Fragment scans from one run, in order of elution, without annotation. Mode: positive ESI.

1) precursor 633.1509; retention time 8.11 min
n            质荷比          相对强度
--------------------------------------
1            633.1476     999
2            226.0460     48
3            300.0617     47
4            225.0639     41
5            357.0623     40
6            357.0320     39
7            373.0837     37
8            225.0425     37
9            358.0770     32
10           356.0707     31

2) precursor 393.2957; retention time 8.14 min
n            质荷比          相对强度
--------------------------------------
1            184.0694     999
2            393.2975     706
3            149.0203     681
4            236.2334     335
5            264.2670     232
6            124.9934     144
7            281.1748     105
8            185.0744     104
9            150.0210     101
10           237.2319     83

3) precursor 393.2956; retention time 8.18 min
n            质荷比          相对强度
--------------------------------------
1            149.0182     999
2            184.0704     579
3            236.2326     171
4            393.2925     130
5            264.2638     80
6            124.9949     76
7            150.0181     64
8            281.1667     57
9            167.0339     55
10           185.0747     49

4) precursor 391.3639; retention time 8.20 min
n            质荷比          相对强度
--------------------------------------
1            391.3649     999
2            184.0694     995
3            149.0191     960
4            236.2380     360
5            264.2678     127
6            237.2422     120
7            124.9973     78
8            167.0313     75
9            104.1069     49
10           150.0223     48

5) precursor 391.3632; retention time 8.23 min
n            质荷比          相对强度
--------------------------------------
1            391.3598     999
2            184.0697     418
3            149.0217     197
4            236.2301     162
5            264.2628     128
6            250.2483     63
7            150.0238     46
8            124.9941     39
9            123.1127     26
10           157.0902     26

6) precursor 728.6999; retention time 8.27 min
n            质荷比          相对强度
--------------------------------------
1            391.3636     999
2            392.3669     236
3            184.0685     186
4            360.3226     149
5            393.2916     49
6            393.3683     46
7            391.2527     32
8            361.3253     24
9            432.3912     19
10           394.2991     11

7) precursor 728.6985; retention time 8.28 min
n            质荷比          相对强度
--------------------------------------
1            391.3637     999
2            184.0710     388
3            392.3652     360
4            360.3227     109
5            393.3011     80
6            392.3194     76
7            361.3314     48
8            393.3752     43
9            391.2662     36
10           669.4878     25

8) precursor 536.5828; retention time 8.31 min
n            质荷比          相对强度
--------------------------------------
1            536.5828     999
2            183.1785     76
3            130.1463     68
4            256.2634     45
5            264.2542     44
6            431.2626     38
7            125.0777     36
8            287.0539     33

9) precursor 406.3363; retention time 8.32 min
n            质荷比          相对强度
--------------------------------------
1            184.0685     999
2            264.2690     227
3            124.9912     102
4            265.2634     93
5            185.0791     73
6            262.2520     68
7            184.0169     67
8            135.0002     62
9            98.9776      42
10           185.0249     32

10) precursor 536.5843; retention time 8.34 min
n            质荷比          相对强度
--------------------------------------
1            536.5872     999
2            134.9992     96
3            155.1480     86
4            184.8855     77
5            223.0589     75
6            323.3403     69
7            130.1483     65
8            334.3268     54
9            95.0849      48
10           183.1801     44

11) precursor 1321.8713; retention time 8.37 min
n            质荷比          相对强度
--------------------------------------
1            204.0832     999
2            630.6254     278
3            630.5744     200
4            366.1410     174
5            833.6357     161
6            367.1473     119
7            631.6078     111
8            205.0916     103
9            184.0652     101
10           350.1451     97

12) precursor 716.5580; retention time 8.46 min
n            质荷比          相对强度
--------------------------------------
1            264.2659     999
2            184.0697     930
3            265.2690     283
4            518.4982     202
5            282.2735     197
6            252.2736     167
7            536.5027     115
8            575.5092     92
9            253.2680     74
10           519.4893     61

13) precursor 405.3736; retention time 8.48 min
n            质荷比          相对强度
--------------------------------------
1            184.0693     999
2            264.2670     198
3            134.9952     119
4            124.9949     113
5            184.0307     85
6            265.2728     79
7            185.0759     66
8            262.2476     46
9            194.0223     29
10           247.2524     28

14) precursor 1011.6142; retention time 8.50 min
n            质荷比          相对强度
--------------------------------------
1            1011.6118    999
2            807.6328     97
3            808.6187     94
4            833.6413     90
5            749.5520     88
6            749.5061     80
7            748.5554     79
8            146.9771     76
9            808.5764     74
10           808.6758     65

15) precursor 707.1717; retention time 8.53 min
n            质荷比          相对强度
--------------------------------------
1            707.1697     999
2            184.0705     558
3            566.5579     49
4            357.0743     33
5            567.5446     29
6            356.0616     24
7            355.0752     24
8            185.0742     24
9            225.0529     21
10           134.9818     17

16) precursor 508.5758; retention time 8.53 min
n            质荷比          相对强度
--------------------------------------
1            508.5802     999
2            134.9994     59
3            186.2165     56
4            236.2383     51
5            176.9822     47
6            228.2304     46
7            184.8645     45
8            256.2663     44
9            161.0128     43
10           339.2135     41

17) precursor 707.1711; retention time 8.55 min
n            质荷比          相对强度
--------------------------------------
1            184.0686     999
2            707.1660     979
3            566.5509     105
4            185.0819     69
5            124.9953     58
6            567.5540     51
7            224.0606     46
8            358.0476     44
9            357.0673     42
10           225.0400     38

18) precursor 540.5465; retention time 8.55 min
n            质荷比          相对强度
--------------------------------------
1            540.5505     999
2            134.9973     98
3            200.9526     43
4            256.2635     27
5            311.2907     19
6            537.5968     17
7            177.0412     17
8            226.9312     16
9            124.0858     16
10           256.2334     16

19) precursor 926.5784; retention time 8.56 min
n            质荷比          相对强度
--------------------------------------
1            623.5002     999
2            624.4937     436
3            268.0554     199
4            625.5204     186
5            188.0939     154
6            314.9983     116
7            152.0683     115
8            220.0311     115
9            623.4005     113
10           624.4329     97

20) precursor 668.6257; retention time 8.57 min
n            质荷比          相对强度
--------------------------------------
1            311.2935     999
2            283.2658     822
3            668.6253     264
4            312.2924     229
5            284.2611     195
6            264.2666     193
7            270.9799     132
8            311.2298     102
9            134.9955     99
10           282.2716     99

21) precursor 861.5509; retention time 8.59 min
n            质荷比          相对强度
--------------------------------------
1            415.1696     999
2            527.2991     831
3            471.2368     690
4            184.0687     442
5            416.1791     238
6            528.2908     192
7            563.2056     164
8            441.2937     138
9            472.2337     138
10           731.4398     137

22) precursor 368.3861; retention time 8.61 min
n            质荷比          相对强度
--------------------------------------
1            368.3834     999
2            200.1964     382
3            201.2039     43
4            186.2186     36
5            242.2503     20
6            284.2865     20
7            158.1910     19
8            116.0953     18
9            256.2584     17
10           174.1723     16

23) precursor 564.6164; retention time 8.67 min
n            质荷比          相对强度
--------------------------------------
1            564.6174     999
2            211.2155     66
3            186.2148     24
4            379.4075     24
5            130.1546     21
6            562.2796     18
7            158.9633     18
8            397.3722     18
9            379.3783     17
10           239.2441     16

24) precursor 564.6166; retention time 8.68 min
n            质荷比          相对强度
--------------------------------------
1            564.6162     999
2            211.2140     58
3            130.1527     35
4            226.9472     31
5            186.2221     26
6            211.1723     24
7            166.0937     23
8            130.1315     22
9            184.8860     19
10           165.1039     19

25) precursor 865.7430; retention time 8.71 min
n            质荷比          相对强度
--------------------------------------
1            469.3276     999
2            470.3316     295
3            419.3959     149
4            420.3975     38
5            329.1682     30
6            471.3174     29
7            510.3575     18
8            184.0728     16
9            134.9968     13

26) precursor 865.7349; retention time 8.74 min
n            质荷比          相对强度
--------------------------------------
1            469.3263     999
2            470.3315     299
3            419.3944     141
4            471.3365     41
5            420.3983     39
6            329.1648     15
7            510.3599     14

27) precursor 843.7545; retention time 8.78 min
n            质荷比          相对强度
--------------------------------------
1            397.4114     999
2            398.4120     237
3            184.0711     184
4            186.2202     123
5            445.4088     66
6            445.3781     61
7            399.4029     50
8            446.3915     47
9            134.9997     42
10           419.3983     41

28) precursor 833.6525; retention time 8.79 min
n            质荷比          相对强度
--------------------------------------
1            650.5850     999
2            774.5831     610
3            833.6525     479
4            184.0695     461
5            146.9791     436
6            650.5317     428
7            651.5914     396
8            775.5845     325
9            652.6001     269
10           134.9988     191

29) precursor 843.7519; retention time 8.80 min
n            质荷比          相对强度
--------------------------------------
1            397.4128     999
2            449.3584     325
3            184.0693     300
4            398.4164     184
5            445.4108     113
6            419.3974     108
7            397.3564     97
8            450.3576     94
9            447.3445     53
10           186.2245     49

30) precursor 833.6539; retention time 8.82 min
n            质荷比          相对强度
--------------------------------------
1            650.5858     999
2            774.5767     693
3            833.6492     612
4            184.0715     580
5            651.5776     527
6            775.5809     375
7            146.9802     340
8            652.6061     268
9            776.6041     207
10           469.3260     199

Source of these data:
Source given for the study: animalia
Instrument: maXis
Preparation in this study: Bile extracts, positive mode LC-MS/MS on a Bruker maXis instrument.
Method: positive mode LC-MS/MS, maXis
Material: bile
Project: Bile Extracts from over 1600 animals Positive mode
